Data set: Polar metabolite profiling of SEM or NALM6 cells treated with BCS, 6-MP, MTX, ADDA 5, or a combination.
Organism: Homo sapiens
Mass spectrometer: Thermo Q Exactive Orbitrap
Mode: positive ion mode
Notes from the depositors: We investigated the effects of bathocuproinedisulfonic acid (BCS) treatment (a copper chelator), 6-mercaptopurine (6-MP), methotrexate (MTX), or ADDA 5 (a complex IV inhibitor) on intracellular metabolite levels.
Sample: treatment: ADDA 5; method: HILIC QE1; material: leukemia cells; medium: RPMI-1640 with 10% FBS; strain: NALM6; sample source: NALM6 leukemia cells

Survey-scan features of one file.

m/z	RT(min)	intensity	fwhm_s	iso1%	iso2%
506.256	1.25	4.3e5	57	-	-
170.117	1.25	1.4e5	46	-	-
147.080	1.25	1.2e5	44	-	-
118.122	1.25	8.0e4	20	-	-
254.084	1.25	7.4e4	46	-	-
259.088	1.28	1.5e5	50	-	-
358.183	1.28	9.1e4	46	-	-
213.098	1.28	8.3e4	61	-	-
100.076	1.28	7.0e4	60	-	-
399.346	1.28	6.9e4	41	-	-
156.065	1.28	4.6e4	32	-	-
126.093	1.31	4.6e5	26	-	-
152.047	1.31	7.1e4	44	-	-
164.082	1.31	6.9e4	18	-	-
172.071	1.31	5.1e4	15	-	-
329.005	1.31	4.9e4	11	-	-
107.060	1.33	2.0e5	16	-	-
181.108	1.33	1.8e5	31	-	-
123.447	1.33	1.6e5	39	-	-
124.732	1.33	1.6e5	32	-	-
309.227	1.33	1.0e5	47	-	-
96.055	1.33	7.6e4	29	-	-
315.174	1.33	6.5e4	11	-	-
152.082	1.33	5.5e4	8	-	-
137.065	1.33	5.3e4	23	-	-
117.070	1.36	7.0e4	13	-	-
166.013	1.36	6.2e4	34	-	-
166.050	1.39	8.6e4	15	-	-
186.149	1.39	7.9e4	77	-	-
188.128	1.39	7.2e4	39	-	-
146.980	1.39	5.4e4	33	-	-
82.052	1.42	5.5e5	23	-	-
124.106	1.42	1.0e5	26	-	-
98.067	1.42	1.0e5	13	-	-
192.138	1.42	9.4e4	67	-	-
346.331	1.42	8.3e4	7	-	-
242.175	1.42	8.2e4	106	-	-
564.223	1.42	8.0e4	42	-	-
214.143	1.42	6.6e4	18	-	-
165.029	1.42	6.6e4	48	-	-
88.021	1.42	6.5e4	32	-	-
135.055	1.42	5.2e4	11	-	-
163.148	1.42	4.7e4	13	-	-
440.942	1.42	4.7e4	11	-	-
519.259	1.44	1.9e5	29	-	-
214.090	1.47	6.4e4	33	-	-
124.095	1.50	3.0e5	15	-	-
180.096	1.50	7.2e4	28	-	-
126.093	1.52	3.0e5	20	-	-
452.246	1.52	1.3e5	55	-	-
163.075	1.52	6.0e4	62	-	-
170.092	1.55	4.0e4	15	-	-
282.132	1.58	1.9e5	50	-	-
300.216	1.58	8.5e4	36	-	-
244.932	1.58	7.7e4	11	-	-
244.154	1.58	7.6e4	20	-	-
357.171	1.58	7.5e4	20	-	-
154.097	1.58	7.0e4	23	-	-
245.194	1.58	7.0e4	39	-	-
137.065	1.58	6.6e4	15	-	-
336.141	1.58	6.5e4	21	-	-
477.166	1.58	6.2e4	41	-	-
522.199	1.58	6.1e4	13	-	-
451.258	1.58	5.5e4	10	-	-
370.167	1.61	2.6e5	47	28	-
428.384	1.61	2.0e5	44	-	-
412.389	1.61	1.9e5	45	-	-
278.120	1.61	1.6e5	50	-	-
312.126	1.61	1.5e5	26	-	-
305.141	1.61	1.0e5	36	-	-
170.096	1.61	7.3e4	63	-	-
245.072	1.61	7.2e4	89	-	-
205.086	1.61	6.8e4	23	-	-
372.237	1.61	6.8e4	54	-	-
457.289	1.61	6.5e4	28	-	-
130.086	1.61	6.1e4	21	-	-
471.269	1.61	6.1e4	13	-	-
476.394	1.61	6.0e4	23	-	-
181.158	1.61	5.3e4	8	-	-
343.147	1.63	8.5e4	62	-	-
314.196	1.63	7.9e4	24	-	-
156.029	1.63	5.8e4	21	-	-
289.248	1.63	5.7e4	20	-	-
206.067	1.63	5.7e4	13	-	-
564.222	1.63	5.3e4	13	-	-
312.114	1.66	6.2e5	69	-	-
203.062	1.66	4.5e5	78	-	-
435.219	1.66	4.3e5	28	28	-
444.379	1.66	4.1e5	50	30	-
438.220	1.66	3.6e5	49	32	-
461.358	1.66	2.9e5	23	29	-
386.162	1.66	2.3e5	50	-	-
354.227	1.66	1.7e5	44	-	-
507.260	1.66	1.4e5	46	-	-
104.107	1.66	1.3e5	13	-	-
234.077	1.66	1.2e5	20	-	-
396.162	1.66	9.0e4	37	-	-
215.139	1.66	8.7e4	33	-	-
136.075	1.66	7.6e4	24	-	-
150.055	1.66	6.9e4	20	-	-
346.310	1.66	6.9e4	8	-	-
264.105	1.66	6.7e4	13	-	-
256.227	1.66	6.4e4	86	-	-
449.337	1.66	5.2e4	11	-	-
161.071	1.66	4.9e4	18	-	-
518.256	1.69	6.0e5	26	-	-
328.109	1.69	4.9e5	55	18	-
247.088	1.69	4.4e5	79	-	-
548.228	1.69	2.3e5	55	45	-
234.148	1.69	2.2e5	73	-	-
251.185	1.69	2.1e5	66	-	-
239.148	1.69	1.8e5	49	-	-
410.373	1.69	1.6e5	47	-	-
534.295	1.69	1.6e5	21	-	-
723.512	1.69	1.5e5	26	-	-
397.202	1.69	1.4e5	21	-	-
503.229	1.69	1.3e5	41	-	-
164.143	1.69	1.3e5	49	-	-
270.115	1.69	1.3e5	21	-	-
525.280	1.69	1.2e5	44	-	-
182.190	1.69	9.9e4	46	-	-
160.097	1.69	9.5e4	49	-	-
239.012	1.69	9.4e4	72	-	-
339.160	1.69	8.1e4	23	-	-
237.169	1.69	8.0e4	80	-	-
468.240	1.69	7.8e4	62	-	-
152.082	1.69	7.8e4	15	-	-
432.387	1.69	7.5e4	24	-	-
176.139	1.69	7.1e4	20	-	-
142.122	1.69	6.8e4	29	-	-
425.286	1.69	6.6e4	11	-	-
553.185	1.69	5.9e4	16	-	-
414.173	1.69	5.2e4	16	-	-
286.248	1.71	1.4e5	21	-	-
123.100	1.74	7.8e4	34	-	-
100.075	1.74	6.0e4	13	-	-
329.004	1.74	5.8e4	21	-	-
314.341	1.77	1.3e5	18	-	-
252.105	1.77	9.6e4	21	-	-
415.389	1.77	8.0e4	21	-	-
238.122	1.77	7.9e4	56	-	-
123.091	1.77	6.8e4	39	-	-
74.097	1.80	7.5e4	7	-	-
399.394	1.80	6.4e4	31	-	-
381.171	1.82	1.9e5	49	-	-
328.175	1.82	1.2e5	29	-	-
360.362	1.82	1.1e5	20	-	-
339.289	1.85	5.4e5	13	23	-
350.157	1.85	2.6e5	92	-	-
812.544	1.88	7.2e5	14	45	-
577.518	1.88	4.5e5	13	47	-
943.418	1.88	3.0e5	10	-	-
210.094	1.88	1.1e5	23	-	-
887.562	1.90	6.4e5	11	58	-
909.544	1.90	3.6e5	11	-	-
603.533	1.90	3.2e5	10	-	-
901.342	1.90	3.2e5	13	73	-
876.558	1.90	2.1e5	10	69	-
301.089	1.90	1.7e5	26	-	-
448.232	1.90	1.7e5	10	-	-
902.392	1.93	7.2e5	10	67	-
663.452	1.93	7.0e5	13	51	-
918.370	1.93	6.8e5	11	-	-
695.357	1.93	6.6e5	8	-	-
680.479	1.93	6.0e5	16	-	-
794.566	1.93	5.4e5	13	51	-
885.366	1.93	5.3e5	8	41	-
882.602	1.93	4.9e5	14	52	-
468.974	1.93	4.8e5	8	-	-
880.588	1.93	4.7e5	14	68	-
860.612	1.93	4.4e5	8	-	-
682.363	1.93	3.4e5	6	-	-
760.511	1.93	2.9e5	13	-	-
959.395	1.93	2.7e5	8	-	-
796.582	1.96	6.9e5	13	44	-
674.286	1.96	6.8e5	16	-	-
84.620	1.96	6.6e5	18	-	-
502.040	1.96	6.4e5	11	-	-
774.634	1.96	6.2e5	13	50	-
820.618	1.96	5.6e5	18	79	-
81.393	1.96	5.4e5	18	-	-
84.285	1.96	5.4e5	18	-	-
742.572	1.96	5.3e5	18	-	-
87.398	1.96	5.1e5	13	-	-
720.550	1.96	4.6e5	18	48	-
818.603	1.96	4.6e5	8	38	-
84.619	1.96	4.5e5	14	-	-
822.633	1.96	4.3e5	10	61	-
449.148	1.96	3.8e5	10	-	-
84.283	1.96	3.7e5	21	-	-
800.614	1.96	3.7e5	11	-	-
538.519	1.96	3.7e5	16	-	-
798.597	1.96	3.6e5	16	62	-
86.951	1.96	3.6e5	19	-	-
89.842	1.96	3.5e5	16	-	-
81.506	1.96	3.5e5	14	-	-
700.571	1.96	3.4e5	14	-	-
90.066	1.96	3.4e5	14	-	-
780.588	1.96	3.3e5	16	-	-
811.665	1.96	3.2e5	34	-	-
